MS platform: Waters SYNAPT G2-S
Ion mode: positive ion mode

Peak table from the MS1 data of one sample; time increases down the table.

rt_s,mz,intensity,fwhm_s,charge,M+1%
1256,87.091,4.5e2,7,-,-
1256,876.763,4.3e2,4,-,-
1256,308.153,3.9e2,10,-,-
1256,867.285,4.7e2,7,-,-
1256,329.304,4.6e2,6,-,-
1256,810.717,3.9e2,12,1,58
1257,338.161,5.7e2,18,-,-
1257,371.104,4.0e2,4,-,-
1259,946.787,4.8e2,9,-,-
1259,321.152,3.9e2,5,-,-
1259,351.098,5.1e2,12,-,-
1259,849.733,4.8e2,10,-,-
1259,338.085,4.3e2,9,-,-
1260,161.047,4.9e2,7,-,-
1260,192.070,4.0e2,18,-,-
1260,866.268,5.6e2,3,-,-
1260,850.743,5.2e2,21,1,65
1260,852.755,4.2e2,2,-,-
1260,304.293,4.0e2,4,-,-
1260,206.132,5.5e2,12,-,-
1260,656.217,5.0e2,8,-,-
1260,823.712,4.6e2,8,-,-
1260,522.573,4.1e2,12,-,-
1260,132.016,5.7e2,8,-,-
1260,293.040,4.4e2,11,-,-
1260,947.780,4.0e2,3,-,-
1261,808.698,5.2e2,4,1,57
1261,285.325,5.0e2,2,-,-
1261,259.103,4.7e2,7,-,-
1261,190.198,4.4e2,12,-,-
1262,668.232,4.8e2,23,-,-
1262,411.094,5.5e2,9,-,-
1262,920.778,4.7e2,15,-,-
1262,273.137,4.6e2,4,-,-
1262,876.762,4.1e2,6,-,-
1263,447.113,7.3e2,16,-,-
1263,822.713,6.9e2,14,-,-
1263,250.997,4.3e2,4,-,-
1263,238.102,4.1e2,5,-,-
1263,974.283,4.0e2,5,-,-
1264,237.055,6.5e2,5,-,-
1265,656.215,4.8e2,4,-,-
1266,275.040,4.5e2,3,-,-
1267,244.111,4.6e2,5,-,-
1268,136.011,6.8e2,4,-,-
1270,161.048,7.3e2,4,-,-
1270,947.774,3.8e2,5,-,-
1272,251.026,6.8e2,6,-,-
1272,300.135,4.4e2,4,-,-
1272,367.110,3.8e2,4,-,-
1273,656.215,6.9e2,1,-,-
1273,668.233,4.9e2,1,-,-
1273,411.094,4.3e2,3,-,-
1273,338.084,5.2e2,4,-,-
1273,320.155,5.1e2,1,-,-
1273,263.056,4.2e2,2,-,-
1273,347.170,3.9e2,5,-,-
1274,848.726,4.6e2,6,1,75
1275,551.611,4.0e2,5,-,-
1276,444.155,5.3e2,5,-,-
1276,974.277,3.9e2,16,-,-
1279,161.058,4.4e2,20,-,-
1279,324.179,4.1e2,7,-,-
1280,136.009,6.1e2,7,-,-
1280,298.169,4.9e2,4,-,-
1282,867.282,5.4e2,5,1,69
1283,338.087,4.1e2,6,-,-
1283,947.780,3.9e2,15,-,-
1284,161.048,6.1e2,4,-,-
1284,308.151,3.9e2,4,-,-
1284,973.278,5.6e2,3,-,-
1285,244.113,7.2e2,4,-,-
1285,920.775,4.6e2,3,2,90
1285,814.752,4.5e2,9,-,-
1286,381.126,4.4e2,3,-,-
1286,902.770,3.9e2,2,-,-
1286,132.013,3.9e2,12,-,-
1286,279.129,6.8e2,3,-,-
1286,948.262,3.9e2,8,-,-
1287,111.090,6.0e2,15,-,-
1287,874.743,4.6e2,4,-,-
1287,178.055,5.8e2,16,-,-
1287,850.737,5.7e2,3,1,48
1288,81.070,7.1e2,12,-,-
1288,250.072,5.3e2,7,-,-
1288,157.141,4.5e2,24,-,-
1288,834.707,4.2e2,3,-,-
1288,161.048,4.1e2,14,-,-
1288,250.995,3.8e2,3,-,-
1288,79.054,5.5e2,14,-,-
1288,213.073,4.8e2,6,-,-
1288,147.158,4.1e2,3,-,-
1289,813.746,3.8e2,17,-,-
1290,194.972,5.3e2,14,-,-
1292,136.011,6.7e2,6,-,-
1292,822.715,5.8e2,22,-,-
1292,231.099,5.1e2,10,-,-
1292,300.139,4.4e2,7,-,-
1294,946.776,6.3e2,4,-,-
1294,824.728,5.7e2,2,-,-
